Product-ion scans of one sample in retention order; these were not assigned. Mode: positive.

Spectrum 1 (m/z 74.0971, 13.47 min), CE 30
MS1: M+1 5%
74.0971 (999)
56.0502 (354)
57.0342 (193)
70.0658 (16)

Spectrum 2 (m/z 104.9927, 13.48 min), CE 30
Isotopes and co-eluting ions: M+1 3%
61.0849 (999)
60.0814 (415)
58.0659 (403)
67.8990 (371)
83.0752 (347)

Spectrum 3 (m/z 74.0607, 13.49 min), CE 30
56.0503 (999)
74.0608 (871)
57.0343 (488)
70.0659 (54)

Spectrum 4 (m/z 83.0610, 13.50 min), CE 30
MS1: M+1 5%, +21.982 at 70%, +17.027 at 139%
83.0610 (999)
56.0502 (50)
55.0298 (14)
54.0345 (11)
55.0549 (6)

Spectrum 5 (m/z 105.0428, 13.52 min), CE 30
60.0815 (999)
61.0849 (814)
79.0547 (408)
52.9448 (345)

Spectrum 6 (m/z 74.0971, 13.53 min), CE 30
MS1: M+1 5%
74.0972 (999)
56.0503 (348)
57.0343 (163)
70.0658 (19)

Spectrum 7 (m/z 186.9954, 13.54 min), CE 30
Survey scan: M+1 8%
104.9927 (999)

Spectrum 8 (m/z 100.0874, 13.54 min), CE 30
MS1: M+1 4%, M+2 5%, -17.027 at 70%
83.0610 (999)
100.0874 (515)
56.0502 (93)
57.0455 (34)

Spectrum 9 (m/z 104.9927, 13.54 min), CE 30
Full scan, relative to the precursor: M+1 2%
61.0848 (999)
60.0815 (565)
65.0978 (331)

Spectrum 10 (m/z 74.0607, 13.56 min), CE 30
56.0502 (999)
74.0607 (823)
57.0342 (476)
70.0658 (56)

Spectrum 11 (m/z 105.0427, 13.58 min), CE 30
61.0848 (999)
60.0815 (848)
57.0008 (328)

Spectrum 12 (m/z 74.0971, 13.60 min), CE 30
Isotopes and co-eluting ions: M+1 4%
74.0972 (999)
56.0503 (367)
57.0343 (190)
70.0659 (21)
58.0659 (7)

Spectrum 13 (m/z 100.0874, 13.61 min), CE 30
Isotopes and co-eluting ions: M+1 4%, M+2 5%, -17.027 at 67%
83.0610 (999)
100.0874 (501)
56.0502 (102)
57.0455 (40)

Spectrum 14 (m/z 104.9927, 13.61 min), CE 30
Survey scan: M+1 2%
61.0848 (999)
60.0815 (806)
66.9393 (214)

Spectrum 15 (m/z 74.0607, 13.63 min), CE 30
56.0503 (999)
74.0608 (883)
57.0343 (511)
70.0659 (55)

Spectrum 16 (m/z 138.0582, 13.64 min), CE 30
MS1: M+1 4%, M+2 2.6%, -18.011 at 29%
120.0478 (999)
96.9956 (327)
120.0114 (128)
138.0547 (103)
96.0117 (99)
78.9852 (53)
121.1015 (40)

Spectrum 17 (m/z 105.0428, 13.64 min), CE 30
61.0848 (999)
60.0815 (455)
76.0217 (286)
88.9915 (263)
71.0232 (262)
85.8853 (237)

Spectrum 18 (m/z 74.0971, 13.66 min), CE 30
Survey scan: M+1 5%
74.0971 (999)
56.0502 (338)
57.0342 (167)
70.0658 (15)

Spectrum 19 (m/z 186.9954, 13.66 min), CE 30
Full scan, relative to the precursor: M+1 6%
104.9927 (999)

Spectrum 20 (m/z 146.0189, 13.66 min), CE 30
87.0447 (999)
83.0497 (326)
115.9533 (318)
86.0608 (311)
56.9211 (285)
82.0657 (281)
71.0857 (252)

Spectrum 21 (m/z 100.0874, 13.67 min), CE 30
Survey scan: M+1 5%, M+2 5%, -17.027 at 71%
83.0610 (999)
100.0874 (506)
56.0502 (102)
57.0455 (43)

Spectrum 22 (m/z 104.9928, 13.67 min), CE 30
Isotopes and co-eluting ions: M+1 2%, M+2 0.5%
61.0848 (999)
60.0814 (486)

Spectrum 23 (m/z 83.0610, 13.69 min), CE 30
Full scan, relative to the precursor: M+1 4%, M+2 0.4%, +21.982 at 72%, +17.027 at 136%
83.0610 (999)
56.0502 (44)
55.0298 (18)
54.0346 (8)
55.0549 (6)

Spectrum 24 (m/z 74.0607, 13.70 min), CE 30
56.0502 (999)
74.0607 (866)
57.0342 (510)
70.0658 (46)

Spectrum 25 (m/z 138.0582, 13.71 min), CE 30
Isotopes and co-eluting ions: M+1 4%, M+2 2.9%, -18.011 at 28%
120.0478 (999)
96.9957 (325)
120.0115 (117)
96.0117 (86)
138.0545 (70)
78.9853 (49)
121.1015 (49)
115.0063 (24)

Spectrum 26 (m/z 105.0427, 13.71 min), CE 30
61.0849 (999)
60.0816 (388)
59.0693 (314)

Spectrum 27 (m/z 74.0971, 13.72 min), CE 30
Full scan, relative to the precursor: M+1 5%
74.0971 (999)
56.0503 (319)
57.0343 (167)
70.0658 (16)

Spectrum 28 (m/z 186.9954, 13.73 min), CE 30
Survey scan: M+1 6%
104.9928 (999)

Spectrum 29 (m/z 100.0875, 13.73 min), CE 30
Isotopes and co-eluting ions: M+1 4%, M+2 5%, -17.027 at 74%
83.0610 (999)
100.0874 (494)
56.0502 (101)
57.0455 (36)

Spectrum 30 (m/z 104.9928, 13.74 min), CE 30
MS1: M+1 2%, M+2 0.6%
61.0848 (999)
60.0814 (580)
59.0692 (308)
63.9260 (288)
51.0779 (281)

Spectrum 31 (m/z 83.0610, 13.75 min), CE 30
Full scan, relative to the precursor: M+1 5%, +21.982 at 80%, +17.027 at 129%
83.0611 (999)
56.0502 (50)
55.0299 (12)
54.0346 (12)
55.0550 (6)

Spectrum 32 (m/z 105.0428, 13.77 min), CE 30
61.0848 (999)
60.0815 (977)
85.0880 (386)

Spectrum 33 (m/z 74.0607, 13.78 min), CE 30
56.0503 (999)
74.0607 (909)
57.0343 (532)
70.0658 (53)

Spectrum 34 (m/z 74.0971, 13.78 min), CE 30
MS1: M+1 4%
74.0971 (999)
56.0502 (326)
57.0342 (151)
70.0658 (20)

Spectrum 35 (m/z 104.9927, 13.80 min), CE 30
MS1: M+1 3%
61.0849 (999)
60.0816 (703)
79.0549 (431)
60.0513 (370)
101.0665 (334)

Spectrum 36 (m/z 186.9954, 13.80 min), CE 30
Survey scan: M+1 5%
104.9928 (999)

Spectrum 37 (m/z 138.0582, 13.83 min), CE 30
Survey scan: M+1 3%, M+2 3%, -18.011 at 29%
120.0478 (999)
96.9957 (314)
120.0114 (122)
96.0117 (98)
138.0545 (70)
78.9852 (56)
121.1013 (46)
110.0715 (21)

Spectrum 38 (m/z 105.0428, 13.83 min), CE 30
61.0848 (999)
60.0815 (687)
61.0293 (389)
55.9543 (335)
55.0503 (327)

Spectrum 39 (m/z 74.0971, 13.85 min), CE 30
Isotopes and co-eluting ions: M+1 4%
74.0971 (999)
56.0502 (291)
57.0342 (147)
70.0658 (13)

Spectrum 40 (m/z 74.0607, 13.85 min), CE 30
56.0502 (999)
74.0607 (849)
57.0342 (510)
70.0658 (54)

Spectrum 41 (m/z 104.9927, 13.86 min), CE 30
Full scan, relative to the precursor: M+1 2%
61.0848 (999)
60.0815 (537)
67.0944 (348)
69.0780 (337)

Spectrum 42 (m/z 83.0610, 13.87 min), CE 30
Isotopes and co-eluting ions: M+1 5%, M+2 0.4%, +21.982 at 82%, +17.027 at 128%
83.0610 (999)
56.0502 (59)
55.0299 (12)
54.0346 (10)
55.0550 (8)

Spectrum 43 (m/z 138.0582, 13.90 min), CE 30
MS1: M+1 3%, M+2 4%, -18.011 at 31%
120.0479 (999)
96.9957 (310)
120.0114 (112)
96.0116 (85)
138.0546 (76)
78.9852 (53)
121.1013 (47)
115.0061 (20)

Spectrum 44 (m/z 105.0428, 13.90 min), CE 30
61.0849 (999)
60.0815 (504)
91.0609 (372)
84.8681 (317)
90.9919 (306)

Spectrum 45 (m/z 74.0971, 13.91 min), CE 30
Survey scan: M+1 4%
74.0971 (999)
56.0502 (340)
57.0342 (176)
70.0658 (18)

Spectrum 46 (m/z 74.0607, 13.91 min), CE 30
56.0503 (999)
74.0608 (812)
57.0343 (487)
70.0658 (49)

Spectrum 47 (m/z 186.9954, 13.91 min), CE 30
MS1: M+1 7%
104.9928 (999)

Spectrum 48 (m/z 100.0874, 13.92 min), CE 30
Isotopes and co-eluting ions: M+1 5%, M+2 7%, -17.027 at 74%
83.0611 (999)
100.0875 (500)
56.0502 (82)
57.0455 (34)

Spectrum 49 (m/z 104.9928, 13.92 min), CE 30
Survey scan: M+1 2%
61.0850 (999)
60.0816 (868)
59.0693 (779)
97.1199 (589)
51.0540 (569)

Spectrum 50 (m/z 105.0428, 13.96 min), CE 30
61.0849 (999)
60.0815 (660)
95.0501 (436)
63.9142 (409)

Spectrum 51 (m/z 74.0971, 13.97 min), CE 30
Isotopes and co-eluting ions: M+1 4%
74.0972 (999)
56.0503 (299)
57.0343 (147)
57.0455 (18)
70.0658 (13)

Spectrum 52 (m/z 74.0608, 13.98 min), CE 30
56.0503 (999)
74.0608 (943)
57.0343 (476)
70.0658 (46)

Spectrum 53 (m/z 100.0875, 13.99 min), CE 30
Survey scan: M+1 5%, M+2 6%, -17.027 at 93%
83.0610 (999)
100.0874 (491)
56.0502 (84)
57.0455 (32)

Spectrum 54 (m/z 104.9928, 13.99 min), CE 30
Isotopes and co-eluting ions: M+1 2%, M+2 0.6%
61.0848 (999)
59.0692 (533)
97.0482 (434)
56.0731 (429)

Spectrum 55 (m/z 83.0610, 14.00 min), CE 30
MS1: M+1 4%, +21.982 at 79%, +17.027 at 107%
83.0611 (999)
56.0502 (52)
55.0299 (7)
54.0346 (6)
55.0549 (6)

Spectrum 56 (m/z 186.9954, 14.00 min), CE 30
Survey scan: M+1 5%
104.9928 (999)

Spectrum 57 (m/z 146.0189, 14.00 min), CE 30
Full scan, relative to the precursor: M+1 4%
87.0446 (999)
57.0342 (304)
70.9289 (228)

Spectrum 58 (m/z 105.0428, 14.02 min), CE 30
61.0849 (999)
60.0815 (688)
58.9352 (386)

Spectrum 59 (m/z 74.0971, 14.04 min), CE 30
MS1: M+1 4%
74.0972 (999)
56.0503 (312)
57.0343 (162)
70.0658 (18)

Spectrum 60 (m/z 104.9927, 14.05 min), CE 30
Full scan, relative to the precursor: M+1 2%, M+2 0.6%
61.0849 (999)
60.0814 (931)
87.0188 (396)
59.0692 (353)
103.0546 (351)
62.9653 (320)
59.0905 (305)
52.0388 (304)

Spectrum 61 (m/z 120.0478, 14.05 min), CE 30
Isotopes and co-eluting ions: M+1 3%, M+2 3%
120.0478 (999)
96.0117 (286)
96.9956 (45)
102.0374 (43)
78.0012 (25)
100.0219 (19)
102.0917 (14)
92.0499 (13)
78.9853 (9)
110.0604 (8)

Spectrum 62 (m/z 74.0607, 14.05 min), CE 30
56.0502 (999)
74.0607 (843)
57.0342 (497)
70.0658 (60)

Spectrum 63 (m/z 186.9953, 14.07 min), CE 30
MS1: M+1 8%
104.9928 (999)

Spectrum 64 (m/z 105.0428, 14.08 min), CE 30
61.0849 (999)
59.0693 (813)
60.0816 (732)
86.0072 (647)

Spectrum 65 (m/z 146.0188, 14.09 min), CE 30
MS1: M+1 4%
87.0445 (999)
86.0605 (880)
56.0502 (524)
60.0814 (481)
57.0342 (415)
110.0597 (408)
115.0137 (404)
94.9686 (395)
128.9419 (394)
62.0813 (393)

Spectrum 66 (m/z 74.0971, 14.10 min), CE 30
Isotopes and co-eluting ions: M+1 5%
74.0971 (999)
56.0502 (330)
57.0342 (163)
70.0658 (17)

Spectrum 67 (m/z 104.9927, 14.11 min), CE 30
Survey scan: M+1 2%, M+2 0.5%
61.0849 (999)
60.0815 (460)
59.0693 (443)

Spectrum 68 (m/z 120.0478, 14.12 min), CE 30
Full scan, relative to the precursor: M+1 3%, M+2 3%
120.0479 (999)
96.0117 (282)
96.9958 (46)
102.0376 (43)
78.0011 (19)
100.0220 (15)
78.9852 (14)
110.0605 (14)
102.0919 (13)
92.0501 (8)

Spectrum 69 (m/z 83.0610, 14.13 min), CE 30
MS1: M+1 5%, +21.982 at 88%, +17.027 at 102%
83.0611 (999)
56.0502 (52)
55.0298 (12)
55.0550 (8)
54.0346 (6)

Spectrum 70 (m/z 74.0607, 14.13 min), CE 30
56.0502 (999)
74.0607 (785)
57.0342 (465)
70.0657 (38)

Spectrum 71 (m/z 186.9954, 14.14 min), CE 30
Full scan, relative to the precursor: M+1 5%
104.9928 (999)

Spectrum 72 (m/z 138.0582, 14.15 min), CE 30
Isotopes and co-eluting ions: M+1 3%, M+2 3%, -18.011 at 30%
120.0478 (999)
96.9957 (301)
120.0114 (112)
96.0116 (99)
78.9853 (72)
138.0544 (72)
121.1014 (48)
115.0060 (25)

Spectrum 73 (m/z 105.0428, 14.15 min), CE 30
61.0849 (999)
60.0815 (684)
58.9088 (337)
82.9474 (336)
61.0786 (326)
95.9520 (317)

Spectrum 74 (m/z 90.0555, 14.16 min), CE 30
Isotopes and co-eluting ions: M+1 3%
72.0815 (999)
70.0658 (80)
90.0555 (30)
57.0581 (22)

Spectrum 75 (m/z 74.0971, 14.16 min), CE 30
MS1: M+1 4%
74.0972 (999)
56.0503 (281)
57.0343 (145)
70.0659 (16)

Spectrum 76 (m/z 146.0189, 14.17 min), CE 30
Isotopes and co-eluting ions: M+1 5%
87.0447 (999)
128.0708 (465)
131.1199 (435)
133.0049 (404)

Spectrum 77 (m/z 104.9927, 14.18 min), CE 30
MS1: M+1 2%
61.0848 (999)
59.0691 (481)
60.0815 (447)
65.0810 (418)

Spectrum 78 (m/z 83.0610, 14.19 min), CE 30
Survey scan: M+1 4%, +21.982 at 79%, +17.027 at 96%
83.0610 (999)
56.0502 (53)
55.0298 (8)
55.0549 (7)

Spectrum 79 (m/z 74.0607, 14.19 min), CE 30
56.0503 (999)
74.0608 (892)
57.0343 (548)
70.0658 (53)

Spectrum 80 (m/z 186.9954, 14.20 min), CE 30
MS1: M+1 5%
104.9928 (999)
125.0000 (45)

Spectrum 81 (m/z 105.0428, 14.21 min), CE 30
61.0848 (999)
79.0547 (539)
60.0815 (538)
53.9468 (534)
78.0016 (472)

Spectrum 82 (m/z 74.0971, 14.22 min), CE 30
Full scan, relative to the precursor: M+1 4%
74.0971 (999)
56.0502 (307)
57.0342 (154)
70.0658 (14)

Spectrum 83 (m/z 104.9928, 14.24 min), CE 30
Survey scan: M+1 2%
61.0848 (999)
60.0814 (474)
85.9268 (438)
64.0642 (424)

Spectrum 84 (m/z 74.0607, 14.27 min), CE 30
56.0503 (999)
74.0607 (791)
57.0343 (489)
70.0659 (44)

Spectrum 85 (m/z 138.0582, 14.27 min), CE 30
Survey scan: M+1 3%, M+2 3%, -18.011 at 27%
120.0478 (999)
96.9957 (342)
120.0114 (101)
96.0116 (83)
138.0542 (68)
78.9852 (63)
121.1013 (35)

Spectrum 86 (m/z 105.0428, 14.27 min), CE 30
61.0849 (999)
70.9697 (688)

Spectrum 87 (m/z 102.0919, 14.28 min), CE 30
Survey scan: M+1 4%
102.0918 (999)
59.0737 (459)
58.0659 (309)
87.0684 (12)

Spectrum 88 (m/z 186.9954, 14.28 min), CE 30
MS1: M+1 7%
104.9928 (999)
125.0001 (66)
89.0424 (34)

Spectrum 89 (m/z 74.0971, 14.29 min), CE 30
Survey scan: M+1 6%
74.0971 (999)
56.0503 (271)
57.0343 (147)
70.0658 (14)

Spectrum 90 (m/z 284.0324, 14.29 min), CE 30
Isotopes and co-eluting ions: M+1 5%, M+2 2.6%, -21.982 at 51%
224.9594 (999)
86.0971 (194)
284.0328 (63)
265.9858 (26)

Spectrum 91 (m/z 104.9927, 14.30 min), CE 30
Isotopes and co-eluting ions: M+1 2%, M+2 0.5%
60.0815 (999)
61.0849 (999)
66.0944 (495)
92.9286 (483)

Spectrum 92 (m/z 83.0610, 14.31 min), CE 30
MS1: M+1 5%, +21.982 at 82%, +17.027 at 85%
83.0611 (999)
56.0502 (53)
55.0298 (7)

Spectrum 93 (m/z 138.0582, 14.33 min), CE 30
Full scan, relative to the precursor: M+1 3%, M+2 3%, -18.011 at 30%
120.0479 (999)
96.9957 (320)
120.0114 (83)
78.9853 (82)
96.0117 (80)
138.0544 (74)
121.1015 (32)

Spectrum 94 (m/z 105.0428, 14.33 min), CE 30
60.0815 (999)
72.0281 (682)

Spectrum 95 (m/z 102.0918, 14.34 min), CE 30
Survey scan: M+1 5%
102.0919 (999)
59.0737 (420)
58.0659 (270)
87.0685 (10)

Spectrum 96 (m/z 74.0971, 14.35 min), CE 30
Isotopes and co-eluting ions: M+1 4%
74.0972 (999)
56.0503 (305)
57.0343 (150)
70.0658 (13)

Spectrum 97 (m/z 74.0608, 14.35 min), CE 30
56.0503 (999)
74.0607 (773)
57.0343 (459)
70.0658 (53)

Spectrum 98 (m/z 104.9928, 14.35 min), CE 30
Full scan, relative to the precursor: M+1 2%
60.0815 (999)
61.0848 (905)
79.0546 (394)
102.8770 (352)
54.0005 (319)

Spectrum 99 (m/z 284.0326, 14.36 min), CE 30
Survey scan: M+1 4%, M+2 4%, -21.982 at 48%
224.9593 (999)
86.0971 (184)
284.0324 (65)

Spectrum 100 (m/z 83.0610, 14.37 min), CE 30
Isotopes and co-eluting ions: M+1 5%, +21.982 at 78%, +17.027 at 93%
83.0611 (999)
56.0502 (56)
55.0550 (9)
55.0298 (7)
54.0346 (7)

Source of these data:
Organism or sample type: Mus musculus
Instrument: Thermo Q Exactive HF-X Orbitrap
Treatment: fed (control)
Genotype: wild type
Method: HILIC positive mode
Material: Liver
Extract: acetonitrile/methanol/water 4/4/2
Sample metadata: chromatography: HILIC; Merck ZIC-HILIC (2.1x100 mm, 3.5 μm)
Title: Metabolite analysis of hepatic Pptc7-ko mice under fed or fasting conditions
